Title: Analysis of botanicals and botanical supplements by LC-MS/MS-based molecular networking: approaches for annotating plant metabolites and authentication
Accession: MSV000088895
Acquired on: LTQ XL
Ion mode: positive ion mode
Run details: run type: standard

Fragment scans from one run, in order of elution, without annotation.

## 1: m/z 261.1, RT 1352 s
145.0|13
177.2|16
201.0|21
203.1|43
206.3|14
219.2|17
225.2|18
233.0|16
243.1|100
261.2|53

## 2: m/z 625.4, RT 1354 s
287.3|10
315.3|8
375.3|20
391.1|12
495.4|8
513.4|11
553.5|21
565.5|8
607.5|9
625.5|100

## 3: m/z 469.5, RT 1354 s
223.1|24
295.3|21
339.2|50
381.3|40
395.3|26
407.3|21
409.0|29
411.0|21
451.4|100
469.5|95

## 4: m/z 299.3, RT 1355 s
98.8|20
209.0|32
210.5|19
253.0|24
254.2|37
268.3|58
271.2|56
280.6|27
281.3|100
299.3|38

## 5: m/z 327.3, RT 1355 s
123.0|19
136.9|28
186.3|23
197.1|59
209.1|17
253.0|43
267.0|19
282.4|24
309.2|100
327.1|40

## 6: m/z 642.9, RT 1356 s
335.3|39
341.1|23
349.3|21
368.7|38
425.3|25
494.5|23
513.5|22
610.9|21
624.6|100
625.5|75

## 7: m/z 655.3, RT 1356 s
271.2|7
331.2|9
375.3|6
391.3|7
419.3|25
435.4|14
467.5|6
557.5|10
597.5|30
655.4|100

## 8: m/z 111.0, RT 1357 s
55.0|2
68.9|42
83.0|22
92.9|20
99.3|100
107.6|16
108.3|18
111.0|9

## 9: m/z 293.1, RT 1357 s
123.0|17
177.1|15
204.4|10
205.1|17
219.1|11
233.2|41
235.0|99
237.1|18
257.3|18
275.2|100

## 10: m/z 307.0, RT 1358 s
193.0|14
219.2|21
233.2|10
247.2|26
249.1|100
261.2|15
263.2|10
279.2|10
288.5|15
289.3|40

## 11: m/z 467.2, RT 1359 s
235.2|37
279.2|39
351.1|47
379.3|38
406.4|63
407.3|38
409.4|44
411.3|52
448.3|100
449.3|97

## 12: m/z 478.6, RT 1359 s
243.2|50
307.3|36
364.2|32
391.5|52
417.3|42
419.3|49
421.5|100
422.4|72
460.4|58
461.4|77

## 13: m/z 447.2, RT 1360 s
195.1|8
347.2|9
359.1|11
360.9|8
387.5|17
389.4|14
401.0|7
403.4|12
429.4|40
431.1|100

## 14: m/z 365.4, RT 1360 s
223.1|12
251.2|17
265.1|12
277.1|34
303.1|12
305.2|49
306.6|13
307.3|92
319.2|21
347.3|100

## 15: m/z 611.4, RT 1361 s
271.1|10
287.2|12
315.3|6
375.3|20
391.2|8
481.3|9
513.4|10
553.5|13
593.5|7
611.5|100

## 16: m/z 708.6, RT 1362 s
449.4|11
573.6|19
630.4|17
650.7|22
663.5|9
689.7|18
690.7|32
691.5|64
699.7|8
708.6|100

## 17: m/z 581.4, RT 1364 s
243.1|15
331.3|20
465.5|14
469.4|30
510.4|15
520.6|16
521.6|24
562.4|16
563.4|22
581.4|100

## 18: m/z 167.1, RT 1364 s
94.9|41
97.0|4
107.0|13
108.9|13
111.0|8
121.0|23
122.9|30
124.9|23
139.0|27
149.0|100

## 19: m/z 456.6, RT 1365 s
326.3|52
353.5|95
395.5|33
396.4|62
398.5|36
400.2|55
400.8|100
424.2|42
438.3|71
439.4|59

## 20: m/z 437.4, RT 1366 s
193.1|46
307.2|44
349.3|41
351.3|30
363.3|35
377.3|97
379.4|86
401.5|32
419.4|100
437.4|79

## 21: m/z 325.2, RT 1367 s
193.0|29
237.1|76
265.2|31
267.2|100
269.2|29
279.2|27
293.2|81
306.2|33
307.2|93
325.0|39

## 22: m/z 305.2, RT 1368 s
189.2|14
212.2|70
217.4|15
244.7|24
247.2|62
259.2|23
263.3|16
277.2|17
287.2|100
305.3|92

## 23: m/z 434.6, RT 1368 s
211.9|42
228.9|48
229.8|45
281.1|34
321.1|95
347.4|38
375.4|55
377.3|91
416.3|46
417.3|100

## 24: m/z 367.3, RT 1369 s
136.9|22
223.1|21
237.0|71
249.2|22
265.2|34
279.3|41
293.2|51
307.2|62
309.2|76
349.2|100

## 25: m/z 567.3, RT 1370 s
243.2|9
271.3|9
331.2|29
469.4|37
507.3|10
508.4|11
509.4|30
510.4|10
549.5|20
567.4|100

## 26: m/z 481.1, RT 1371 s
237.2|45
293.1|34
307.2|34
351.2|71
393.3|44
407.2|42
421.4|71
462.3|47
463.4|82
481.3|100

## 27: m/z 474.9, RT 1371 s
261.1|18
326.8|21
345.3|23
361.5|22
375.3|33
415.4|37
417.3|80
431.4|21
456.5|33
457.5|100

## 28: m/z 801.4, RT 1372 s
375.4|5
419.3|4
463.4|8
479.4|6
523.5|4
551.4|19
567.5|6
689.4|5
729.5|7
801.6|100

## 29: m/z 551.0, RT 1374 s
298.4|75
299.5|15
335.4|11
391.4|11
463.5|16
490.5|15
491.4|28
532.6|17
533.5|19
550.8|100

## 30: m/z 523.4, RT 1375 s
199.0|18
287.2|41
303.2|12
393.3|11
425.3|45
426.3|11
463.4|15
465.4|23
505.4|23
523.4|100

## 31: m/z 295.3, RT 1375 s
122.9|13
180.9|15
195.1|50
207.1|49
221.0|14
235.1|21
237.1|100
249.2|23
267.3|11
277.3|83

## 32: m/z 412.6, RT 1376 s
311.2|37
323.3|35
338.2|48
352.4|65
355.4|42
356.3|100
356.9|45
376.7|39
394.3|76
395.3|79

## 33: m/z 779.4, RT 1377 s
277.3|100
305.2|24
321.1|44
353.2|25
667.4|84
691.5|28
735.4|58
760.6|28
761.7|23
779.6|26

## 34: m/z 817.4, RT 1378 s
391.5|10
567.4|20
705.6|12
713.5|15
729.6|10
745.5|12
757.2|23
758.0|21
799.5|27
817.7|100

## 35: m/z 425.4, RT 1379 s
237.1|48
251.2|32
253.1|38
267.3|37
295.2|100
337.2|35
351.3|49
365.2|98
367.3|48
407.4|78

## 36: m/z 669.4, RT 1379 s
287.2|6
331.2|7
391.3|5
419.4|15
435.3|7
463.3|5
557.4|11
597.5|12
598.5|5
669.5|100

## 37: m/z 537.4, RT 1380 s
271.2|13
287.1|15
303.3|14
407.3|15
425.4|48
476.3|11
477.3|15
518.5|12
519.5|27
537.5|100

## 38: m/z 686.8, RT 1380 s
469.8|16
552.4|12
556.1|13
599.8|13
612.5|17
629.6|17
643.2|15
668.3|34
669.4|38
686.5|100

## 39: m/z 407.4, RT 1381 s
277.1|8
293.2|9
305.3|7
319.3|30
333.2|9
345.3|11
347.3|25
349.2|40
389.2|100
407.2|6

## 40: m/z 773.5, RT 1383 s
331.2|8
464.4|7
523.3|24
539.4|9
585.5|7
598.7|7
602.0|9
661.5|8
755.6|34
773.6|100

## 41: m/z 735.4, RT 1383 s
233.2|26
277.3|100
309.0|22
320.9|31
397.3|18
515.3|17
623.3|34
647.2|28
691.3|37
717.1|40

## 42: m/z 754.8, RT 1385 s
234.9|3
277.3|5
278.2|7
279.3|4
322.2|4
323.2|4
625.1|5
693.4|6
736.9|21
737.5|100

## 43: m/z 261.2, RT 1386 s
173.1|7
179.2|13
187.2|8
201.0|10
203.0|17
205.1|7
217.1|13
219.1|11
243.2|100
261.2|40

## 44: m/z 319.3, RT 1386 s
206.7|22
231.1|22
255.2|21
259.2|29
261.2|100
262.1|16
273.1|18
275.2|18
291.2|17
301.1|43

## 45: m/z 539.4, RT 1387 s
237.1|45
277.3|38
295.1|55
409.3|100
425.4|49
426.4|48
481.4|51
507.2|54
521.4|98
539.5|69

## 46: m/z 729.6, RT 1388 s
425.3|12
495.4|13
641.5|14
657.6|12
669.7|23
671.4|29
711.0|20
711.7|25
712.7|37
729.5|100

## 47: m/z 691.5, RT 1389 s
233.2|26
265.2|21
277.2|100
321.1|35
491.2|19
579.5|35
603.4|27
647.4|48
673.1|34
691.7|32

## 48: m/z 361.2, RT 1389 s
116.0|25
153.9|7
207.1|6
209.0|7
214.0|8
229.9|22
231.8|100
285.1|9
303.3|6
343.4|7

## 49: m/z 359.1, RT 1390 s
116.0|31
152.0|8
205.1|5
206.9|5
211.9|10
229.8|100
283.0|18
340.3|3
341.3|3
359.2|3

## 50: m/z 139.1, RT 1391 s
69.0|3
78.8|3
81.0|5
82.9|3
93.0|10
95.0|15
96.9|57
111.0|20
121.0|100
138.9|12

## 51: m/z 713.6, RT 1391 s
287.1|4
331.2|3
375.3|5
435.3|4
463.4|12
479.4|6
507.4|3
601.4|7
641.4|6
713.6|100

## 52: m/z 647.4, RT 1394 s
233.2|22
255.2|22
277.2|100
321.2|37
427.3|17
535.4|65
559.4|36
603.4|38
641.3|19
647.5|21

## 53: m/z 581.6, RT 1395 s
243.2|5
315.3|4
331.2|10
347.3|5
375.3|4
469.3|16
470.3|5
509.5|6
521.5|4
581.5|100

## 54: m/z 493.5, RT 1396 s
171.1|8
243.2|20
259.2|7
381.4|75
382.3|8
405.3|13
433.4|10
435.4|7
475.5|7
493.5|100

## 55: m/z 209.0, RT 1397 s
121.0|34
149.0|32
150.9|71
163.0|64
167.1|50
168.0|35
173.1|34
185.8|31
191.1|100
208.9|36

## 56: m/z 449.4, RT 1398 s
215.1|20
337.2|100
338.1|28
389.3|29
391.4|25
403.4|16
405.4|19
431.3|71
433.1|29
449.5|39

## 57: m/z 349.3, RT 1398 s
221.0|12
235.3|21
249.1|21
261.1|17
289.3|66
291.2|83
303.1|15
305.3|16
331.3|49
349.3|100

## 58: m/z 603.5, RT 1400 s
233.2|31
235.0|15
277.2|100
299.1|17
303.1|15
305.3|13
321.1|31
491.3|56
515.4|32
559.3|21

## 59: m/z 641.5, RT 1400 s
435.3|19
552.6|18
581.5|23
582.5|44
583.6|25
596.5|17
598.3|16
623.5|79
624.6|20
641.5|100

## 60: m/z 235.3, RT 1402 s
147.0|12
161.1|13
175.1|22
177.1|46
179.1|75
189.2|30
191.1|13
193.1|24
207.1|21
217.2|100

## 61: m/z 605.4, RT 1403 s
233.2|27
234.1|35
277.1|86
278.2|100
321.0|41
322.1|53
491.4|33
492.3|84
516.3|34
560.4|38

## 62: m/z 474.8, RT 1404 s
207.1|15
264.4|22
330.4|14
387.5|44
411.4|25
413.3|22
419.8|35
430.2|16
456.5|24
457.4|100

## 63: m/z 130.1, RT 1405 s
56.9|19
74.0|60
84.1|2
87.8|2
88.9|3
100.6|3
130.0|100

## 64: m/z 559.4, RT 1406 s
165.0|12
177.0|11
233.2|11
277.2|100
320.7|13
321.3|22
403.3|16
447.2|85
515.3|19
541.5|16

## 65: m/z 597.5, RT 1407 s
381.3|24
467.3|24
481.0|19
509.4|36
538.5|100
552.4|24
553.3|24
578.7|45
579.5|68
597.5|90

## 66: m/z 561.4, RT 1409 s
165.1|17
234.3|20
277.4|81
278.2|77
322.2|18
447.3|51
448.3|100
472.4|21
516.5|20
561.5|30

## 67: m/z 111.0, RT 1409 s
67.0|3
68.9|32
83.0|20
90.4|3
93.0|22
99.4|100
106.3|6
107.9|25
111.0|13

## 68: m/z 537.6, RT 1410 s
199.1|6
215.1|4
271.1|7
287.2|15
303.2|4
331.2|5
425.2|29
426.3|4
465.4|8
537.4|100

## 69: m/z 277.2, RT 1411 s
121.0|8
147.0|46
158.8|7
165.0|22
188.9|7
203.3|8
215.2|8
233.1|100
235.2|43
259.3|17

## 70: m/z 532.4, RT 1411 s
191.1|4
403.3|18
409.1|6
415.7|4
445.2|5
455.4|6
473.7|7
513.6|14
514.8|6
515.4|100

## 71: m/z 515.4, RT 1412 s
277.3|47
315.2|36
321.1|64
403.1|100
412.5|32
427.4|42
471.8|47
496.6|65
497.2|64
515.5|72

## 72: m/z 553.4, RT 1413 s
440.3|22
464.3|39
479.5|29
494.4|84
495.3|33
507.8|20
508.5|44
509.5|25
535.4|98
553.5|100

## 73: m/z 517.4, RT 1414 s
209.0|9
277.5|12
278.3|29
316.3|14
322.1|15
360.2|14
403.5|76
404.2|100
473.4|9
517.4|18

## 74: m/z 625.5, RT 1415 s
271.2|5
287.2|8
375.3|13
391.2|7
419.3|4
513.3|14
514.4|3
553.3|6
554.5|3
625.5|100

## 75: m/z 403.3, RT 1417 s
121.0|31
133.0|43
165.0|82
177.0|29
191.1|18
193.2|11
209.1|100
253.0|13
315.2|29
359.2|19

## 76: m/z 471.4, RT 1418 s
165.0|11
177.0|5
191.2|2
209.1|6
235.2|3
271.1|3
277.2|18
315.2|3
359.3|100
405.0|2

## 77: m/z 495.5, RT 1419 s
171.0|7
243.2|21
244.1|9
245.1|7
381.3|24
382.3|72
383.3|44
422.4|10
423.3|9
495.4|100

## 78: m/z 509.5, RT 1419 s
155.1|33
260.3|28
397.4|35
435.3|30
450.4|54
464.4|52
465.3|65
490.3|34
491.3|100
509.3|89

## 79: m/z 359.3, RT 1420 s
116.0|13
121.0|31
133.0|26
165.0|100
177.2|14
209.0|40
229.7|32
253.0|17
271.1|9
315.2|12

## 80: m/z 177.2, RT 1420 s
89.0|100
95.1|5
107.1|12
119.0|12
121.0|20
131.1|9
132.8|52
135.1|47
149.0|23
159.1|94

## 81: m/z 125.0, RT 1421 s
69.0|11
79.0|7
81.0|23
83.0|26
97.0|100
102.5|2
107.0|89
125.1|5

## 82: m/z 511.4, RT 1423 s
262.9|35
322.4|31
379.6|32
397.4|100
398.3|92
423.4|34
453.4|33
475.5|48
492.3|73
493.4|39

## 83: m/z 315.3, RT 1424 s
120.9|49
133.0|52
147.1|5
164.9|100
177.0|14
209.1|70
227.1|12
252.9|4
254.1|12
271.2|13

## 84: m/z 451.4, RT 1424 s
199.0|13
200.0|13
215.0|12
216.1|11
337.3|40
338.2|100
339.2|89
378.3|6
379.3|8
451.4|88

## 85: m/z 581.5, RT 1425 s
243.1|7
271.2|5
287.1|5
331.2|13
347.1|5
375.2|4
469.4|20
470.4|4
509.4|9
581.5|100

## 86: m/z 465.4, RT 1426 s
337.1|14
404.5|10
419.1|13
420.1|20
421.3|9
429.0|15
437.5|20
447.4|100
459.3|12
465.3|25

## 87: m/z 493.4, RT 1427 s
155.0|6
171.1|8
199.1|5
243.1|22
259.2|10
287.2|7
381.3|82
382.3|14
421.4|10
493.4|100

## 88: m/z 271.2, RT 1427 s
89.0|21
121.0|24
133.0|26
165.0|100
177.1|15
183.1|9
209.0|38
227.1|8
243.1|4
253.2|4

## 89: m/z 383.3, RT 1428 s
271.1|100
294.2|8
322.3|8
323.6|8
324.2|9
325.2|22
336.3|10
359.0|60
364.5|14
365.3|30

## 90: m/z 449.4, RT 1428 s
155.9|2
171.1|3
186.0|2
199.0|17
215.0|13
243.1|5
337.2|100
338.2|13
377.2|8
449.3|61

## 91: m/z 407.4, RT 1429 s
155.0|6
156.0|3
171.0|12
172.0|5
293.3|80
294.2|100
295.1|38
334.2|5
335.2|4
407.4|20

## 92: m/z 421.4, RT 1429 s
286.7|22
321.0|40
333.5|32
349.3|20
361.4|85
363.3|30
385.5|23
403.0|35
403.7|100
421.2|42

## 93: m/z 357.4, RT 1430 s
264.9|5
287.1|27
298.3|5
301.3|5
310.9|6
329.2|7
332.2|7
333.4|11
339.3|13
357.3|100

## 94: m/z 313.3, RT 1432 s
151.2|11
197.1|12
208.9|20
252.2|27
257.0|17
267.0|26
268.3|100
294.5|14
295.3|19
313.0|44

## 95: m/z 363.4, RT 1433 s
249.2|48
250.1|43
251.1|100
263.4|15
275.2|18
301.2|20
305.3|81
317.2|29
345.3|84
363.4|17

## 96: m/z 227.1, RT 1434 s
88.9|8
121.0|20
132.9|29
139.0|7
147.0|4
165.0|100
169.0|4
183.0|4
208.3|3
209.1|15

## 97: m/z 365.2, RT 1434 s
235.2|9
236.9|7
243.1|100
277.2|11
291.0|8
305.2|32
307.3|30
321.3|9
346.3|11
347.2|40

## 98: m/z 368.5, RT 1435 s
209.1|12
281.1|14
293.0|10
308.1|10
310.3|14
311.1|9
324.2|8
345.3|66
350.4|10
368.5|100

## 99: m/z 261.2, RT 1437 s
173.2|21
201.2|19
203.2|39
205.3|15
206.2|77
215.2|19
242.1|20
243.3|70
247.2|33
261.0|100

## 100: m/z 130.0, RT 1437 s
56.9|13
73.9|72
82.8|3
88.0|4
89.0|5
111.0|4
130.1|100
